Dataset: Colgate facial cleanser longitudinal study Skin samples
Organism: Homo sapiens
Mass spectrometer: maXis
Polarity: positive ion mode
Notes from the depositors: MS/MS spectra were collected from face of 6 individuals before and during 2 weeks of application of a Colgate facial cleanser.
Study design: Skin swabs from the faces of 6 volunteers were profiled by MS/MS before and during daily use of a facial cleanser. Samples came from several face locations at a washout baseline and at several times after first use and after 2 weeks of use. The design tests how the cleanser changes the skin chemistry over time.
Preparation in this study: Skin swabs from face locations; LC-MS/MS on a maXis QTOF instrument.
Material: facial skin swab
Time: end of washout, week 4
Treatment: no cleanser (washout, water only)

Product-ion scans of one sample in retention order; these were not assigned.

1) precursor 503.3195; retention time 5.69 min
Ion m/z|rel. int.
503.3223|100.0
485.3208|15.8
347.1800|12.4
191.1025|9.4
311.2149|8.4
501.3167|7.5
197.1333|7.4
211.0909|7.3
92.0658|6.9
234.1641|6.6
166.0962|6.3
193.1261|6.3
453.3366|6.2
218.1292|6.1
125.0955|6.0
457.1552|6.0
121.0964|5.9
167.1037|5.8
219.1740|5.8
301.1742|5.7
376.2645|5.7
417.3151|5.7

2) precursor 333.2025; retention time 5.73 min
Ion m/z|rel. int.
253.2124|100.0
333.2011|56.0
331.2109|32.5
149.0588|23.6
91.0567|17.7
226.1190|13.8
233.1965|13.8
165.0910|13.5
171.0035|13.5
289.1819|12.9
177.1612|12.5
317.2280|10.5
216.0359|10.1
293.2114|10.1
232.8783|9.6
272.2183|9.4
271.1095|9.2
254.2102|9.0
285.0492|9.0
298.2433|8.6
316.2336|8.6
288.2448|7.8

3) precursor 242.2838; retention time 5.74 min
Ion m/z|rel. int.
223.2099|100.0
205.1999|45.4
181.1970|21.9
183.0953|21.9
95.0871|19.0
167.1475|18.6
135.1159|18.3
224.2051|18.3
107.0852|17.3
206.1884|15.4
176.0397|14.4
227.2014|14.4
181.1535|11.1
160.1204|9.5
218.9392|7.8
99.0760|7.5
153.1256|6.5
234.0730|4.2

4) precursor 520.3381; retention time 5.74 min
Ion m/z|rel. int.
184.0777|100.0
520.3315|81.3
517.3147|66.4
95.0470|51.0
518.3230|45.2
113.0591|39.0
483.2689|38.6
157.1227|34.4
104.1084|34.0
99.0437|33.2
428.2451|31.5
177.1650|31.1
517.3898|31.1
395.3124|29.5
275.1970|28.6
482.3318|27.0
189.1172|26.6
314.1813|26.6
91.0572|26.1
282.1523|26.1
402.2329|26.1
419.2282|25.7

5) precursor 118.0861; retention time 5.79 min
Ion m/z|rel. int.
118.0855|100.0
94.0351|10.5

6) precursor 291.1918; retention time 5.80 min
Ion m/z|rel. int.
291.1914|100.0
121.1006|20.4
133.0780|20.4
175.1478|19.4
225.1003|19.4
215.1464|19.1
171.0110|17.8
193.1198|17.1
256.2278|17.1
289.1729|17.1
257.1942|16.8
137.0943|16.1
269.0811|15.8
243.0848|15.1
275.1985|14.8
173.1201|14.5
123.0456|13.8
137.0058|13.8
109.0986|13.5
273.1987|13.5
231.2163|12.8
233.1498|10.5

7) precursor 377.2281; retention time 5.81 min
Ion m/z|rel. int.
377.2263|100.0
375.2153|26.1
201.1586|25.6
293.2155|20.8
297.2591|20.3
100.0533|19.3
309.2253|18.8
335.1857|18.6
277.1842|18.3
211.1333|17.8
263.0758|17.8
245.1540|17.6
165.1268|16.8
146.9728|16.6
301.2219|14.6
355.0719|14.3
259.2038|14.1
375.1815|14.1
249.1921|13.6
316.1992|13.3
91.0531|12.8
184.0719|12.8

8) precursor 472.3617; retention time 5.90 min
Ion m/z|rel. int.
472.3619|100.0
236.1504|38.9
237.1492|37.3
454.3422|24.6
331.2079|21.4
470.3052|19.6
279.1908|18.7
175.1530|17.1
393.1660|16.7
126.1006|15.7
227.1259|15.5
469.3299|14.7
201.0851|13.8
299.2385|13.6
95.0110|13.4
184.0723|13.4
289.2199|13.0
303.1563|13.0
455.3549|13.0
296.2364|12.8
211.9368|12.6
248.1026|12.6

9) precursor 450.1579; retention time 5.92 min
Ion m/z|rel. int.
347.1841|100.0
427.1407|92.3
428.1534|39.6
285.1675|26.7
303.1554|23.2
329.1788|16.3
123.1155|14.7
142.0537|14.7
258.9534|14.7
304.1720|14.7
408.1443|14.7
267.1277|14.4
131.9730|14.2
247.1390|13.5
327.1624|13.0
277.2164|12.5
346.1978|12.3
205.1303|12.1
448.3136|12.1
125.0787|11.9
282.1429|11.9
100.9716|11.6

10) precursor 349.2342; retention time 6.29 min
Ion m/z|rel. int.
349.2320|100.0
347.1825|16.1
333.3007|14.0
203.1418|11.4
204.0025|9.7
149.1248|9.6
233.1935|9.4
307.2148|8.8
311.2174|8.4
161.1017|8.1
308.1967|7.8
161.1302|7.6
331.1367|7.3
331.1909|7.3
328.1602|6.8
123.1195|6.7
347.2446|6.2
333.2338|5.4
347.2186|5.2
337.1969|4.2

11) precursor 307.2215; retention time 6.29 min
Ion m/z|rel. int.
307.2184|100.0
171.0150|48.9
287.1096|17.5
262.1748|16.0
179.0735|12.3
221.1056|12.3
172.1158|11.3
277.2150|11.3
108.0847|10.8
239.1073|9.5
117.0916|9.1
191.1703|8.4
283.0371|8.2
213.2410|7.8
231.0990|7.8
260.2495|6.9
274.8546|3.9
301.2456|3.9
155.0183|3.0

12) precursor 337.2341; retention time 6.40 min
Ion m/z|rel. int.
337.2354|100.0
291.1954|7.3
99.0740|5.8
115.0349|4.4
319.2867|4.4
225.0373|4.3
295.2244|4.1
292.1901|3.4
335.2715|3.3
111.0872|3.2
100.9678|3.1
165.1352|3.0
207.1433|2.9
335.2317|2.9
275.1872|2.8
176.0925|2.8
207.2172|2.8
268.2195|2.8
335.2079|2.5
95.0810|2.4
314.1469|2.3
120.0796|2.2

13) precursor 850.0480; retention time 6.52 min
Ion m/z|rel. int.
807.9982|100.0
850.0525|28.7
809.0052|20.0
675.9727|12.4
299.9311|7.5
655.9611|6.8
303.1630|6.2
375.2070|6.0
543.9570|5.3
848.5335|5.2
339.2077|4.9
291.9432|4.6
269.1491|4.6
319.9329|4.5
563.9700|4.5
463.2975|4.3
451.9588|4.3
694.0074|4.2
848.5039|4.2
307.2544|4.1
238.9595|4.0
583.9700|4.0

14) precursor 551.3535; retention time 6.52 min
Ion m/z|rel. int.
551.3510|100.0
549.3552|21.5
141.0908|20.5
549.3069|17.9
283.1442|15.6
267.1573|15.1
315.1733|14.5
399.3011|14.3
548.3621|14.1
251.0849|13.8
177.1069|13.3
188.1344|13.1
223.1290|13.0
115.9637|11.8
232.1270|11.8
413.7679|11.8
255.1688|11.7
286.9975|11.3
456.2708|11.0
439.2342|10.8
89.0603|10.7
194.9447|10.7

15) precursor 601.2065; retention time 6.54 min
Ion m/z|rel. int.
601.2045|100.0
381.0904|11.1
233.0803|8.6
382.0975|3.1
234.0836|2.9
599.3766|2.3
581.4202|1.8
585.3018|1.8
215.1280|1.7
229.1534|1.6
299.2604|1.6
309.1939|1.6
479.1683|1.4
267.2111|1.4
363.2478|1.4
401.2244|1.4
297.1501|1.4
319.2101|1.4
221.1350|1.3
276.1432|1.3
117.0913|1.3
223.0972|1.2

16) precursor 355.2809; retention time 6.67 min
Ion m/z|rel. int.
355.2813|100.0
324.3251|2.7
193.1061|2.3
155.1069|1.9
261.2195|1.5
337.2762|1.3
313.2869|1.2
323.2609|1.2
165.1276|1.2
241.1492|1.2
290.2611|1.2
118.0847|1.2
277.2125|1.2
189.1677|1.1
295.0931|1.1
325.3348|1.1
319.2579|1.1
331.2993|1.1
307.2155|1.1
316.2784|1.1
173.0258|1.1
243.2048|1.1

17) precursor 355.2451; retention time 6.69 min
Ion m/z|rel. int.
355.2451|100.0
324.3224|2.6
331.3014|2.0
173.1278|1.6
353.1945|1.2
123.1223|1.1
338.3387|1.0
185.1495|0.8
131.0899|0.8
117.0548|0.8
325.3267|0.7
244.2254|0.7
225.0119|0.7
190.1689|0.7
327.1414|0.6
335.1855|0.6
88.0133|0.6
307.2595|0.6
261.2188|0.5
237.1178|0.5
349.3106|0.5

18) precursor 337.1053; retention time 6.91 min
Ion m/z|rel. int.
337.1036|100.0
313.1475|61.9
314.1476|24.4
295.2269|21.6
315.1467|14.7
207.0783|11.4
335.2530|9.1
243.1420|7.5
114.9868|5.4
226.2274|5.4
97.0653|5.4
147.1118|5.2
223.1702|5.2
167.0426|5.1
335.1804|5.1
133.9715|4.9
241.0739|4.9
215.1743|4.8
151.0282|4.7
321.2892|4.6
233.8421|4.4
221.1574|4.4

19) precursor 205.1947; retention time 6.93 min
Ion m/z|rel. int.
205.1979|100.0
121.0990|17.6
109.0982|11.2
135.1172|10.5
133.0948|9.0
95.0832|7.7
188.1027|6.5
164.1494|5.5

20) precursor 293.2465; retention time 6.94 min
Ion m/z|rel. int.
293.2503|100.0
95.0860|84.3
123.1156|34.7
171.1409|33.2
109.1029|32.1
243.2062|27.4
149.1293|25.7
157.1238|23.3
210.1582|21.9
261.2147|21.6
227.1416|19.2
163.1527|18.7
123.0825|18.4
253.1567|18.4
187.1420|17.5
205.1589|16.6
252.0713|16.6
173.1308|16.3
208.9711|16.3
233.2329|16.3
124.1199|15.7
172.9893|15.7

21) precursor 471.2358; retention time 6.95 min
Ion m/z|rel. int.
471.2345|100.0
391.3396|13.2
469.3481|4.8
392.3380|4.7
181.1288|4.3
453.3120|4.1
195.1202|3.4
412.3695|3.4
151.1114|3.1
259.0820|2.9
367.2820|2.7
279.2368|2.7
183.1049|2.6
385.2142|2.5
163.1483|2.5
271.0205|2.4
469.3223|2.4
351.2651|2.4
133.0910|2.4
166.0896|2.4
237.1528|2.4
121.0999|2.3

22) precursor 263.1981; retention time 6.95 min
Ion m/z|rel. int.
177.1703|100.0
161.1356|69.3
245.2281|37.2
189.1588|35.9
246.2169|29.5

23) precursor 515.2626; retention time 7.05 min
Ion m/z|rel. int.
515.2641|100.0
513.3572|40.4
435.3685|15.2
397.2722|9.1
436.3689|7.5
289.1780|4.2
239.1557|4.0
456.3125|2.5
245.1378|2.4
107.0844|2.4
233.1167|2.3
512.3853|2.2
307.2282|2.2
91.0558|2.1
251.1586|2.0
398.2775|2.0
119.0851|2.0
211.1024|2.0
271.2046|1.9
177.1113|1.9
165.0865|1.9
95.0518|1.8

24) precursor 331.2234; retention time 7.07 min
Ion m/z|rel. int.
331.2238|100.0
329.1521|2.3
109.1008|2.1
221.2279|1.8
239.2260|1.6
239.2519|1.6
95.0862|1.6
313.2707|1.5
329.2708|1.5
329.1838|1.4
149.0619|1.4
293.2781|1.3
215.0936|1.3
296.1226|1.2
137.1345|1.2
133.1081|1.2
142.9847|1.2
164.9911|1.2
329.2192|1.2
181.0005|1.1
269.1919|1.1
225.1080|1.1

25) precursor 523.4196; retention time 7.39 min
Ion m/z|rel. int.
523.4125|100.0
133.0853|79.8
327.2017|71.6
283.2620|67.9
177.1114|45.3
221.1399|28.9
521.3508|19.9
241.2546|19.5
328.2022|19.4
411.2154|19.4
284.2618|18.1
329.2974|15.3
89.0611|12.5
283.1735|12.5
285.2702|12.5
281.2421|12.1
167.1042|11.5
242.2592|11.1
117.0896|10.8
445.2582|10.3
189.1672|10.2
95.0475|10.0

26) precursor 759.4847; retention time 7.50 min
Ion m/z|rel. int.
759.4839|100.0
757.4767|3.5
184.0712|3.2
503.2430|2.9
283.2640|2.6
756.4934|2.6
757.5223|2.2
447.2091|2.2
757.5501|1.9
153.0908|1.7
389.2247|1.7
529.2755|1.7
254.9961|1.6
143.0058|1.4
147.1000|1.4
253.1030|1.3
219.1314|1.3
375.2328|1.3
482.3454|1.3
177.0856|1.2
371.2321|1.2
379.2817|1.2

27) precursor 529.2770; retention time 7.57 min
Ion m/z|rel. int.
529.2731|100.0
175.1105|16.4
449.3834|13.6
527.3630|10.9
142.9417|9.9
275.1467|7.9
527.2736|7.9
450.3727|7.8
85.0975|7.4
239.1491|7.2
513.3427|6.9
219.1005|6.6
211.1406|6.5
225.1041|6.4
295.2718|5.7
442.0881|5.7
467.3857|5.7
313.2177|5.5
123.0404|5.4
269.0514|5.4
485.3776|5.4
224.0890|5.1

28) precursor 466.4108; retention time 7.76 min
Ion m/z|rel. int.
449.3792|100.0
450.3857|24.4
466.4063|22.8
239.1485|22.2
133.0869|11.8
195.0953|11.6
195.1184|10.5
211.0104|10.4
405.3628|10.2
249.1088|8.5
90.0601|7.4
109.0659|7.3
406.3636|7.2
189.1621|6.6
221.1367|6.5
171.0616|5.8
305.2843|5.8
230.0833|5.6
99.0396|5.3
207.0957|5.1
247.2472|5.1
251.0839|5.0

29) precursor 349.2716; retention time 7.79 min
Ion m/z|rel. int.
349.2677|100.0
347.1857|14.1
306.2437|11.9
347.3238|10.9
109.0632|10.3
328.1648|9.4
307.2795|9.1
201.1591|9.0
293.2193|8.7
165.1160|8.5
193.1218|8.2
347.1435|6.8
331.2526|6.5
200.1720|6.3
221.1180|6.3
308.1362|6.0
347.2522|6.0
197.1257|5.7
306.2806|5.7
334.1834|5.6
287.2022|5.3
347.1210|4.9

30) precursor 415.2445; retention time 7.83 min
Ion m/z|rel. int.
415.2421|100.0
399.3240|18.8
399.3528|16.9
413.3163|12.7
115.0717|12.2
199.1361|9.8
98.0674|9.7
97.1012|8.4
159.1013|8.2
161.1273|8.2
255.1143|8.2
285.2691|7.8
354.0694|7.6
241.1841|7.1
247.1707|7.1
310.2722|7.1
148.0798|7.0
413.2027|7.0
268.2263|6.8
397.3843|6.4
179.1041|6.2
189.0027|5.9
